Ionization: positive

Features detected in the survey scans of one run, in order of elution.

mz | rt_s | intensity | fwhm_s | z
666.824 | 986 | 1.2e1 | 6 | -
525.510 | 987 | 4.4e1 | 8 | -
702.846 | 987 | 2.2e1 | 7 | -
140.995 | 987 | 1.8e1 | 7 | -
616.569 | 987 | 7.5e1 | 3 | -
638.643 | 987 | 7.3e1 | 5 | -
522.498 | 987 | 6.9e1 | 8 | -
652.661 | 987 | 6.1e1 | 17 | -
157.081 | 987 | 5.0e1 | 10 | -
413.274 | 987 | 4.4e1 | 4 | -
793.571 | 987 | 4.0e1 | 6 | -
684.611 | 987 | 3.6e1 | 5 | -
443.337 | 987 | 3.5e1 | 3 | -
728.681 | 987 | 3.2e1 | 5 | -
545.471 | 987 | 2.8e1 | 4 | -
456.447 | 987 | 1.8e1 | 4 | -
480.447 | 988 | 2.6e1 | 7 | -
355.280 | 988 | 2.5e1 | 8 | -
539.534 | 988 | 5.1e1 | 5 | -
629.557 | 988 | 4.9e1 | 4 | -
687.645 | 988 | 3.3e1 | 6 | -
528.546 | 988 | 3.0e1 | 4 | -
533.476 | 988 | 2.7e1 | 4 | -
737.643 | 988 | 1.7e1 | 7 | -
406.321 | 989 | 6.8e1 | 5 | -
567.559 | 989 | 5.9e1 | 12 | -
700.662 | 989 | 4.6e1 | 5 | -
102.087 | 989 | 2.9e1 | 6 | -
509.481 | 989 | 2.8e1 | 17 | -
743.680 | 989 | 1.5e1 | 3 | -
630.584 | 989 | 7.6e1 | 6 | -
430.908 | 989 | 7.1e1 | 9 | -
591.554 | 989 | 6.5e1 | 8 | -
666.676 | 989 | 5.5e1 | 6 | -
575.518 | 989 | 4.6e1 | 7 | -
556.572 | 989 | 4.5e1 | 6 | -
525.520 | 989 | 4.2e1 | 6 | -
701.650 | 989 | 3.9e1 | 4 | -
744.603 | 989 | 3.1e1 | 4 | -
619.586 | 990 | 6.9e1 | 9 | -
496.476 | 990 | 5.2e1 | 9 | -
641.560 | 990 | 4.3e1 | 8 | -
464.423 | 990 | 2.0e1 | 8 | -
444.439 | 990 | 1.6e1 | 4 | -
614.547 | 990 | 6.7e1 | 11 | -
705.510 | 990 | 5.4e1 | 3 | -
651.626 | 990 | 4.7e1 | 5 | -
671.610 | 990 | 4.5e1 | 6 | -
484.476 | 990 | 3.1e1 | 4 | -
313.233 | 990 | 2.1e1 | 5 | -
605.560 | 991 | 6.2e1 | 6 | -
628.570 | 991 | 5.6e1 | 9 | -
617.571 | 991 | 5.4e1 | 6 | -
670.614 | 991 | 4.9e1 | 13 | -
561.507 | 991 | 3.9e1 | 4 | -
724.680 | 991 | 3.3e1 | 7 | -
514.516 | 991 | 2.8e1 | 4 | -
504.446 | 991 | 2.6e1 | 7 | -
726.672 | 991 | 2.6e1 | 4 | -
516.442 | 991 | 2.0e1 | 3 | -
499.500 | 991 | 1.8e1 | 7 | -
659.607 | 991 | 5.8e1 | 18 | -
487.363 | 991 | 4.2e1 | 6 | -
115.084 | 991 | 3.8e1 | 9 | -
612.639 | 991 | 3.8e1 | 5 | -
533.479 | 991 | 3.6e1 | 3 | -
703.679 | 991 | 3.4e1 | 3 | -
556.452 | 991 | 1.5e1 | 4 | -
553.546 | 992 | 5.9e1 | 3 | -
639.653 | 992 | 4.7e1 | 4 | -
686.650 | 992 | 4.5e1 | 5 | -
547.477 | 992 | 3.4e1 | 6 | -
528.537 | 992 | 3.4e1 | 5 | -
714.683 | 992 | 3.3e1 | 3 | -
699.639 | 992 | 3.0e1 | 5 | -
143.067 | 992 | 2.6e1 | 7 | -
434.347 | 992 | 2.3e1 | 7 | -
526.528 | 992 | 6.6e1 | 7 | -
591.544 | 992 | 6.1e1 | 3 | -
603.550 | 992 | 5.9e1 | 10 | -
146.978 | 992 | 5.1e1 | 7 | -
684.634 | 992 | 4.1e1 | 9 | -
612.522 | 992 | 3.4e1 | 6 | -
728.681 | 992 | 3.4e1 | 6 | -
543.560 | 992 | 2.0e1 | 8 | -
525.409 | 992 | 1.3e1 | 5 | -
581.565 | 993 | 6.6e1 | 14 | -
551.522 | 993 | 6.0e1 | 8 | -
702.670 | 993 | 5.9e1 | 13 | -
692.690 | 993 | 5.9e1 | 11 | -
633.603 | 993 | 5.5e1 | 6 | -
615.542 | 993 | 5.3e1 | 13 | -
704.691 | 993 | 4.9e1 | 12 | -
498.497 | 993 | 4.1e1 | 8 | -
613.540 | 993 | 4.0e1 | 6 | -
610.172 | 993 | 3.8e1 | 5 | -
566.888 | 993 | 3.5e1 | 10 | -
709.665 | 993 | 3.1e1 | 4 | -
711.658 | 993 | 2.4e1 | 6 | -
742.695 | 993 | 2.2e1 | 7 | -
149.933 | 993 | 1.7e1 | 8 | -
651.640 | 993 | 5.4e1 | 6 | -
546.500 | 993 | 5.3e1 | 10 | -
556.560 | 993 | 4.7e1 | 8 | -
535.490 | 993 | 4.0e1 | 6 | -
599.526 | 993 | 3.0e1 | 6 | -
838.813 | 993 | 2.5e1 | 9 | -
639.528 | 993 | 2.1e1 | 3 | -
644.596 | 994 | 6.8e1 | 9 | -
565.543 | 994 | 6.4e1 | 4 | -
623.619 | 994 | 6.0e1 | 9 | -
111.016 | 994 | 5.8e1 | 8 | -
584.607 | 994 | 3.7e1 | 3 | -
103.956 | 994 | 3.2e1 | 27 | -
406.321 | 994 | 7.4e1 | 5 | -
522.492 | 994 | 6.3e1 | 7 | -
519.462 | 994 | 2.7e1 | 4 | -
619.441 | 994 | 2.3e1 | 3 | -
707.713 | 994 | 2.2e1 | 6 | -
327.249 | 994 | 1.7e1 | 4 | -
625.185 | 994 | 1.6e1 | 4 | -
664.664 | 995 | 7.5e1 | 10 | 1
621.606 | 995 | 7.4e1 | 5 | -
555.561 | 995 | 4.1e1 | 10 | -
500.518 | 995 | 2.4e1 | 8 | -
740.691 | 995 | 1.6e1 | 6 | -
676.665 | 995 | 6.6e1 | 5 | -
551.530 | 995 | 5.3e1 | 4 | -
523.493 | 995 | 4.2e1 | 4 | -
572.500 | 995 | 4.0e1 | 7 | -
500.508 | 995 | 3.5e1 | 12 | -
506.463 | 995 | 3.4e1 | 6 | -
466.425 | 995 | 2.6e1 | 6 | -
661.631 | 996 | 4.6e1 | 5 | -
157.082 | 996 | 4.5e1 | 10 | -
393.296 | 996 | 2.1e1 | 4 | -
613.174 | 996 | 2.0e1 | 7 | -
147.934 | 996 | 1.7e1 | 6 | -
712.654 | 996 | 3.8e1 | 6 | -
558.490 | 996 | 3.7e1 | 8 | -
710.645 | 996 | 3.6e1 | 6 | -
671.622 | 996 | 3.3e1 | 5 | -
521.472 | 996 | 3.1e1 | 6 | -
421.329 | 996 | 2.2e1 | 6 | -
341.262 | 996 | 2.1e1 | 7 | -
660.618 | 997 | 6.9e1 | 4 | -
529.398 | 997 | 4.6e1 | 4 | -
561.504 | 997 | 4.5e1 | 4 | -
496.487 | 997 | 4.2e1 | 7 | -
566.874 | 997 | 3.6e1 | 4 | -
653.650 | 997 | 3.2e1 | 3 | -
634.867 | 997 | 3.1e1 | 5 | -
452.405 | 997 | 2.3e1 | 5 | -
491.415 | 997 | 2.2e1 | 8 | -
186.146 | 997 | 2.0e1 | 5 | -
621.596 | 997 | 6.8e1 | 9 | -
595.583 | 997 | 6.8e1 | 7 | -
619.579 | 997 | 6.4e1 | 4 | -
633.601 | 997 | 6.2e1 | 5 | -
553.543 | 997 | 5.2e1 | 9 | -
549.506 | 997 | 4.7e1 | 11 | -
610.189 | 997 | 4.7e1 | 5 | -
498.891 | 997 | 3.8e1 | 7 | -
669.590 | 997 | 3.7e1 | 5 | -
730.708 | 997 | 3.6e1 | 5 | -
353.297 | 997 | 3.2e1 | 5 | -
778.731 | 997 | 1.3e1 | 3 | -
635.607 | 998 | 6.8e1 | 3 | -
565.546 | 998 | 5.8e1 | 7 | -
528.559 | 998 | 1.8e1 | 6 | -
806.744 | 998 | 1.6e1 | 5 | -
471.324 | 998 | 1.6e1 | 2 | -
508.484 | 998 | 5.6e1 | 4 | -
661.623 | 998 | 5.4e1 | 7 | -
441.352 | 998 | 4.9e1 | 3 | -
485.369 | 998 | 4.3e1 | 6 | -
146.982 | 998 | 4.2e1 | 11 | -
559.483 | 998 | 3.9e1 | 4 | -
482.451 | 998 | 3.3e1 | 8 | -
544.466 | 998 | 2.8e1 | 4 | -
354.300 | 998 | 1.4e1 | 3 | -
502.431 | 998 | 1.3e1 | 4 | -
809.834 | 998 | 1.2e1 | 3 | -
616.569 | 999 | 7.1e1 | 10 | -
643.574 | 999 | 4.9e1 | 8 | -
537.509 | 999 | 4.1e1 | 5 | -
525.512 | 999 | 3.6e1 | 5 | -
714.680 | 999 | 3.0e1 | 3 | -
528.545 | 999 | 2.4e1 | 5 | -
486.366 | 999 | 1.5e1 | 3 | -
769.635 | 999 | 1.2e1 | 4 | -
678.665 | 1000 | 6.5e1 | 10 | -
560.506 | 1000 | 6.4e1 | 31 | -
583.590 | 1000 | 5.2e1 | 7 | -
520.480 | 1000 | 4.9e1 | 19 | -
641.594 | 1000 | 4.1e1 | 3 | -
611.627 | 1000 | 2.7e1 | 4 | -
526.528 | 1000 | 7.5e1 | 5 | -
551.520 | 1000 | 4.9e1 | 5 | -
496.475 | 1000 | 4.5e1 | 4 | -
